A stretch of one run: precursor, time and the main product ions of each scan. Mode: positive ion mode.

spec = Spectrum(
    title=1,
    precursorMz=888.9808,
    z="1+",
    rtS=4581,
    mz_values=[888.9806, 356.3875, 328.3563, 300.3252, 352.3925, 870.9696, 296.3303, 324.3614, 338.3770, 272.2938, 282.3148, 310.3459, 268.2993],
    intensity_values=[999, 875, 596, 578, 265, 206, 170, 168, 156, 155, 86, 81, 47]
)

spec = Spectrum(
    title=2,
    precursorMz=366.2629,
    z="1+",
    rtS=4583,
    mz_values=[348.3644, 349.3136, 306.1583, 324.2470, 281.3393, 338.4111, 308.2113, 331.3700, 322.3018, 268.2000, 239.2021, 320.2543, 240.2926, 307.1072, 309.1582, 292.3071, 226.2737, 279.2197, 236.2826, 304.2986],
    intensity_values=[999, 422, 219, 112, 91, 86, 82, 81, 79, 75, 71, 70, 65, 56, 52, 50, 43, 42, 42, 40]
)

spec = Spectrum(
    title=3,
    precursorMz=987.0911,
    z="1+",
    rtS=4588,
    mz_values=[970.2205, 969.3512, 968.4044],
    intensity_values=[999, 410, 56]
)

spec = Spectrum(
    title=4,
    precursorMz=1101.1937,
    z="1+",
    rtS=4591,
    mz_values=[1084.3613, 1083.4148],
    intensity_values=[999, 63]
)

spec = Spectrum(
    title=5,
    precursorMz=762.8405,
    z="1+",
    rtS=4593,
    mz_values=[184.0727, 356.3874, 762.8428, 185.0763],
    intensity_values=[999, 952, 173, 100]
)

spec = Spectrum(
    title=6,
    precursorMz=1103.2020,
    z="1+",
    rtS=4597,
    mz_values=[1086.3156, 1085.3008, 920.2233, 1044.0703, 1029.0059, 1071.1067, 1031.2715, 1027.3269, 958.1492, 850.8467, 1005.2780, 1042.9863, 809.2588, 1015.2344, 1021.4456, 506.3059, 1050.3684, 1044.7352, 855.1775, 883.7307, 822.8052, 859.1042, 1067.3253, 627.9199, 1041.0802, 667.7585, 1047.2872, 1059.9139],
    intensity_values=[999, 565, 462, 436, 242, 222, 200, 156, 155, 142, 137, 126, 125, 103, 100, 95, 89, 88, 82, 82, 81, 78, 75, 74, 74, 74, 69, 66]
)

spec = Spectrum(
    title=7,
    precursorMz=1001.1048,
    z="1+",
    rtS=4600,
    mz_values=[984.1195, 983.2571, 941.0017, 888.0869, 965.2767, 971.3146, 943.0983, 942.0449, 984.9258, 937.0140, 645.3920, 913.1526, 858.2970, 923.0741, 924.6034, 907.1277, 914.2096, 993.1381, 898.8055, 748.6304, 926.2247, 482.5749, 652.5867, 744.9486, 967.6869, 614.9332, 929.1960, 660.1879],
    intensity_values=[999, 901, 163, 126, 126, 103, 101, 98, 96, 82, 73, 70, 66, 53, 52, 52, 50, 50, 46, 45, 45, 42, 42, 42, 41, 41, 41, 41]
)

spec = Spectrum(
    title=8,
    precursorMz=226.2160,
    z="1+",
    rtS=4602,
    mz_values=[167.1164, 166.0753, 208.1478, 86.1164, 141.1459, 209.2050, 150.0962, 168.0609, 155.1715, 192.2418, 190.1611],
    intensity_values=[999, 480, 366, 252, 212, 193, 132, 71, 66, 61, 55]
)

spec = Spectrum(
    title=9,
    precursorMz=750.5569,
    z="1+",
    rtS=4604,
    mz_values=[732.7441, 364.2442, 390.2660, 387.3118, 392.4410, 733.7666, 690.5653, 626.6501, 361.4277, 731.8658, 692.0972, 692.8298, 707.7893, 609.6687, 662.8718, 687.5889, 184.0649, 727.8986, 549.9734, 434.2906, 617.0668, 714.7458, 742.2455, 694.5640, 624.4125, 494.5439, 661.9615, 718.7474],
    intensity_values=[999, 973, 939, 327, 263, 219, 170, 167, 163, 133, 125, 106, 102, 85, 71, 70, 66, 64, 60, 57, 56, 55, 54, 53, 51, 50, 49, 49]
)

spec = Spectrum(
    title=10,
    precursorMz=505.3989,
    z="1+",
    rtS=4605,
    mz_values=[487.4653, 469.5386, 488.4441, 281.2318, 283.0461, 445.3568, 459.4652, 496.9269, 447.4133, 477.5429, 375.3595, 417.1281, 253.2460, 151.1725, 461.5133, 387.3234, 291.3550, 421.5054, 463.7771, 470.4868, 435.4942, 319.2608, 428.4101, 418.2863, 282.1313, 343.2079],
    intensity_values=[999, 174, 173, 144, 131, 127, 105, 97, 91, 77, 77, 74, 69, 66, 62, 57, 51, 49, 49, 46, 46, 44, 44, 43, 42, 41]
)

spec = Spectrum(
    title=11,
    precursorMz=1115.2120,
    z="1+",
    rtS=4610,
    mz_values=[1097.3539, 1098.3364, 927.5378, 1042.7272, 959.0757, 1057.4856, 995.0273, 1079.7944, 1071.8701, 694.9953, 375.4531, 576.6917, 1068.1443, 1028.2179, 409.3374, 281.0617, 817.9486, 1026.0201, 883.1115, 855.7821, 534.6899, 782.0072, 856.9318, 629.7670, 891.6080, 813.2228, 729.0895, 484.5504],
    intensity_values=[999, 433, 168, 138, 134, 133, 132, 128, 125, 124, 123, 121, 120, 112, 104, 103, 97, 92, 90, 83, 80, 75, 75, 69, 69, 69, 67, 64]
)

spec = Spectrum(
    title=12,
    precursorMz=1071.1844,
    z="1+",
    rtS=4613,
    mz_values=[1054.2476, 1053.2979, 1013.1082, 1011.3059, 1055.1007, 606.5287, 1036.1958, 1025.1339, 1035.1417, 1040.7650, 983.1311, 903.6071, 1012.2637, 768.9764, 717.6849, 1026.0477, 1028.2129, 1039.4956, 701.4552, 813.0204, 295.2267, 799.2769, 895.6954, 992.9023, 596.6262, 1023.1398, 922.8990, 984.0790],
    intensity_values=[999, 948, 173, 161, 86, 77, 71, 68, 67, 66, 61, 57, 57, 56, 52, 51, 51, 45, 44, 44, 44, 44, 43, 43, 43, 43, 41, 40]
)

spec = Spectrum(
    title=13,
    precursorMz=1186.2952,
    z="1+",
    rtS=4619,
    mz_values=[1169.5552, 1102.2084, 1097.2267, 1026.0353, 1170.9553, 1132.3364, 874.7781, 1130.1511, 1145.1350, 839.8599, 1149.4102, 1151.4231, 1134.4525, 1090.1196, 1038.2047, 1112.2028, 946.2505, 942.9240, 777.0630, 1033.1368, 1131.4279, 1114.9949, 606.5708, 808.2501, 1098.1110, 853.0931, 1129.4807, 351.2285],
    intensity_values=[999, 197, 150, 120, 116, 115, 111, 109, 106, 98, 84, 83, 82, 74, 69, 67, 67, 66, 64, 64, 63, 61, 60, 59, 55, 54, 54, 52]
)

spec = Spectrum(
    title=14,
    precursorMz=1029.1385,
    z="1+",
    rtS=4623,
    mz_values=[1012.1761, 1011.0895, 993.1133, 999.2981, 968.8644, 943.9481, 813.9292, 941.3308, 971.1296, 436.6755, 772.9509, 675.5941, 994.2595],
    intensity_values=[999, 666, 151, 102, 84, 64, 52, 47, 46, 44, 44, 41, 40]
)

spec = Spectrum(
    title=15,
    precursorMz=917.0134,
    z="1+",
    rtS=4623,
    mz_values=[917.0121, 356.3873, 300.3250, 352.3925, 899.0001, 338.3770, 296.3302, 282.3150, 328.3557],
    intensity_values=[999, 242, 121, 56, 41, 29, 29, 12, 11]
)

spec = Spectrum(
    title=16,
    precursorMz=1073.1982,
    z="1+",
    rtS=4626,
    mz_values=[1056.1681, 1055.2562, 1014.9844, 1013.9567, 965.1351, 1029.5017, 1054.5706, 891.1384, 884.8158, 1013.1262, 1038.3872, 1041.0580, 976.3910, 444.5425, 824.6328, 942.4745, 1057.0818, 709.0917, 676.8156, 1028.6573, 720.6237, 1009.9698, 1012.1541, 983.7537, 985.3597, 438.7626, 323.3128, 415.4504],
    intensity_values=[999, 229, 212, 168, 130, 116, 114, 112, 94, 92, 92, 91, 80, 75, 75, 70, 69, 68, 66, 65, 65, 63, 59, 56, 56, 56, 54, 54]
)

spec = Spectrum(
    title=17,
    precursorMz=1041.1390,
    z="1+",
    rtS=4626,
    mz_values=[1041.1350, 184.0727, 459.1708, 969.1250, 272.9973, 183.0187, 296.3229, 318.7065, 654.1578, 674.1697, 171.0994, 813.0450, 784.8003, 326.1406, 404.1722, 540.5611, 223.1976, 315.6764, 641.8766, 909.3129, 364.6802, 182.1492],
    intensity_values=[999, 139, 44, 41, 41, 41, 40, 40, 39, 39, 38, 38, 38, 38, 37, 37, 37, 36, 33, 33, 30, 30]
)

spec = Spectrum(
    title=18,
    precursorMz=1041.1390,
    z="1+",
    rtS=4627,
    mz_values=[1024.2478, 1023.3032, 983.2477, 1006.4150, 985.0637, 857.9281, 877.6328, 773.3199, 1009.0967, 981.0101, 715.8021, 955.3434, 982.0872, 996.8700, 876.5334, 923.0962, 963.0929, 901.1694, 1014.3632, 603.7034, 894.8851, 660.6646, 787.9529, 841.1888, 563.4358, 824.0986, 842.1787, 831.1335],
    intensity_values=[999, 941, 177, 171, 143, 142, 140, 137, 114, 112, 111, 102, 90, 87, 83, 82, 79, 76, 74, 74, 74, 72, 71, 71, 70, 68, 68, 67]
)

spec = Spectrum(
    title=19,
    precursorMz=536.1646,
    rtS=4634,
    mz_values=[299.0610, 415.0354, 281.0504, 149.0444, 359.0276, 344.9753, 167.0549, 476.8692, 223.0629, 221.0836, 503.1059, 341.0167, 239.0938, 417.8555],
    intensity_values=[999, 575, 571, 420, 153, 136, 124, 118, 105, 94, 83, 81, 67, 58]
)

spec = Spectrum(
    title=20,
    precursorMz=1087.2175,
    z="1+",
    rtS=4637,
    mz_values=[1070.3706, 1069.1372, 1029.2764, 1000.1863, 926.8552, 1052.3357, 1028.5079, 1041.1261, 1027.5051, 1024.1670, 938.1676, 835.8905, 904.9958, 609.6080, 843.0544, 669.8336, 984.1564, 449.2654, 962.8640, 578.3359, 643.4100, 755.9303, 521.6688, 1045.9563, 910.6948, 955.6782, 482.5618, 1036.3241],
    intensity_values=[999, 644, 178, 138, 132, 118, 114, 94, 94, 93, 90, 89, 88, 75, 75, 68, 68, 67, 66, 65, 64, 64, 64, 63, 59, 56, 55, 53]
)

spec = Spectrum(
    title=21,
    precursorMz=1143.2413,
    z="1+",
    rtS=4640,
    mz_values=[1126.4309, 1083.0342, 1111.2505, 1125.1592, 1108.0272, 891.6614, 1058.8019, 808.7642, 731.1189, 1082.1611, 605.5114, 1040.9832, 834.9559, 1027.0670, 909.5374, 1046.6223, 660.5907, 750.7860, 1090.7080, 899.0437],
    intensity_values=[999, 129, 125, 94, 85, 84, 79, 63, 56, 49, 48, 47, 45, 43, 43, 43, 41, 41, 41, 40]
)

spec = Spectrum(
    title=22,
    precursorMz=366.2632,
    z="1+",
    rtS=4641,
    mz_values=[348.2921, 306.1664, 308.2993, 330.2908, 239.2338, 292.2191, 324.2762, 281.2163, 337.3408, 112.0866, 237.2172, 279.2933],
    intensity_values=[999, 197, 94, 91, 68, 54, 53, 51, 50, 49, 43, 42]
)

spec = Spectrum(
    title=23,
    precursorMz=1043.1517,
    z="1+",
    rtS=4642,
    mz_values=[1026.2563, 1025.3741, 981.2388, 983.1667, 1008.2349, 998.1162, 982.1162, 682.8226, 1007.3127, 920.1840, 699.7629, 919.0800, 930.1256, 732.0076, 896.9822, 789.9655, 821.6199, 847.8558, 975.4667, 958.4778, 823.9480, 649.3234, 969.9598, 788.0381, 983.7892, 515.5214, 773.6565, 987.9614],
    intensity_values=[999, 957, 147, 139, 135, 124, 119, 113, 94, 93, 91, 83, 83, 81, 77, 71, 65, 62, 60, 58, 58, 57, 56, 56, 54, 53, 52, 51]
)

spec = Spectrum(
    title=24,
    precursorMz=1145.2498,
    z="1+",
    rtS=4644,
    mz_values=[1128.4153, 1127.1368, 892.7328, 1122.2533, 1073.5087, 782.8583, 1130.3333, 1129.2463, 797.6539, 973.9504, 1110.2710, 909.9529, 470.6846, 906.1962, 556.5443, 1056.7848, 736.6591, 751.7094, 1085.8828, 1060.9702, 510.5843, 783.9651, 398.4141, 1109.2974, 695.7805, 738.9624, 1089.5547, 399.2953],
    intensity_values=[999, 345, 178, 165, 144, 142, 126, 125, 125, 115, 115, 113, 110, 101, 86, 85, 78, 78, 76, 71, 69, 66, 65, 63, 59, 58, 58, 57]
)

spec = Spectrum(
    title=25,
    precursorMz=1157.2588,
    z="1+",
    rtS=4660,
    mz_values=[1139.4396, 1140.4526, 1122.0396, 1102.4067, 1061.0040, 1014.8057, 1125.5854, 843.1272, 944.1281, 1073.2712, 839.1321, 1123.4672, 603.7028, 1097.2631, 1095.4523, 920.9673, 552.2777, 594.9725, 766.8822, 1101.4906, 1111.4738, 317.2250, 511.5342, 859.7267, 886.9982, 1023.8322, 1044.5812, 591.7050],
    intensity_values=[999, 618, 234, 225, 187, 183, 176, 173, 162, 157, 150, 150, 135, 130, 127, 125, 123, 122, 122, 119, 117, 103, 97, 93, 92, 88, 86, 80]
)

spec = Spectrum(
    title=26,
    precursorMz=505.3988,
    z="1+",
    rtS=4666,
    mz_values=[487.4751, 488.3748, 497.0349, 447.3431, 445.3981, 459.5161, 281.2507, 417.3766, 469.5219, 283.1990, 428.7780, 282.1741, 179.1457, 333.3918, 443.5252, 123.0763, 235.1221, 463.3386, 221.1913, 431.3875, 343.2040],
    intensity_values=[999, 400, 291, 259, 249, 138, 133, 119, 114, 111, 95, 65, 59, 57, 57, 53, 51, 48, 46, 43, 40]
)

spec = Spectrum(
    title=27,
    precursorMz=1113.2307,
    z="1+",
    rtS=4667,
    mz_values=[1095.2256, 1096.1478, 1054.6869, 1055.7094, 699.7521, 1027.7976, 843.3645, 981.1127, 337.2728, 927.5199, 611.8925, 1083.7125, 1063.5416, 1071.0861, 591.7496, 852.9302, 822.8585, 1053.0325, 749.4052, 860.9089, 1050.0292, 493.6832, 888.4702, 1040.1393, 627.4581, 1068.2539, 460.6874, 696.8402],
    intensity_values=[999, 291, 215, 138, 107, 97, 96, 96, 95, 94, 90, 88, 84, 84, 72, 65, 63, 60, 60, 59, 59, 55, 49, 49, 49, 48, 44, 41]
)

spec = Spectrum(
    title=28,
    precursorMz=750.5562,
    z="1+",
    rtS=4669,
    mz_values=[364.3688, 732.7490, 390.3901, 387.3378, 361.3987, 626.7297, 707.6183, 692.7506, 732.0873, 733.7256, 609.6787, 596.8141, 690.9390, 392.4230, 663.8517, 691.7322, 716.4114, 665.1484, 706.6556, 365.2939, 595.9039, 662.5684, 184.1294, 665.9520, 510.5423, 694.6368, 744.5256, 672.8025],
    intensity_values=[999, 904, 770, 654, 205, 197, 193, 192, 178, 176, 171, 157, 141, 118, 114, 100, 91, 75, 72, 70, 69, 56, 53, 52, 51, 51, 47, 46]
)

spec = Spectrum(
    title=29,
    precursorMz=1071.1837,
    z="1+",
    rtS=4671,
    mz_values=[1054.2881, 1053.1954, 1011.5067, 1010.7479, 779.3872, 629.9387, 1035.0752, 779.9904, 920.9209, 922.1403, 996.8771, 935.3348, 773.6232, 431.3400, 952.1576, 970.0212, 1008.0289, 464.5672, 1025.4476, 888.9729, 808.8196, 1028.7614, 493.8653, 852.8032, 984.1373, 1037.0349, 666.5304, 972.0693],
    intensity_values=[999, 886, 170, 165, 127, 101, 93, 91, 88, 79, 73, 68, 67, 64, 63, 63, 63, 62, 61, 61, 60, 60, 59, 58, 56, 56, 52, 51]
)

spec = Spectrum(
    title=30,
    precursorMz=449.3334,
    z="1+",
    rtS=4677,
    mz_values=[431.4186, 291.1554, 290.2740, 142.1160, 141.1538, 309.1974, 432.4374, 391.2200, 308.2468, 289.1063, 433.1443, 413.4724, 389.3317, 85.0978, 393.1292, 149.1482, 417.4060, 99.1251, 403.3137, 343.1382, 421.7192, 150.0268, 387.3900],
    intensity_values=[999, 627, 533, 409, 402, 338, 306, 244, 187, 186, 177, 167, 142, 122, 120, 84, 80, 69, 62, 59, 55, 43, 40]
)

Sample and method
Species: Homo sapiens
Instrument: LTQ Orbitrap Velos
Material: primary lung fibroblasts
Treatment: icMERS-CoV infection
Method: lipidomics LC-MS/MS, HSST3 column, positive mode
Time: 24 h
Project: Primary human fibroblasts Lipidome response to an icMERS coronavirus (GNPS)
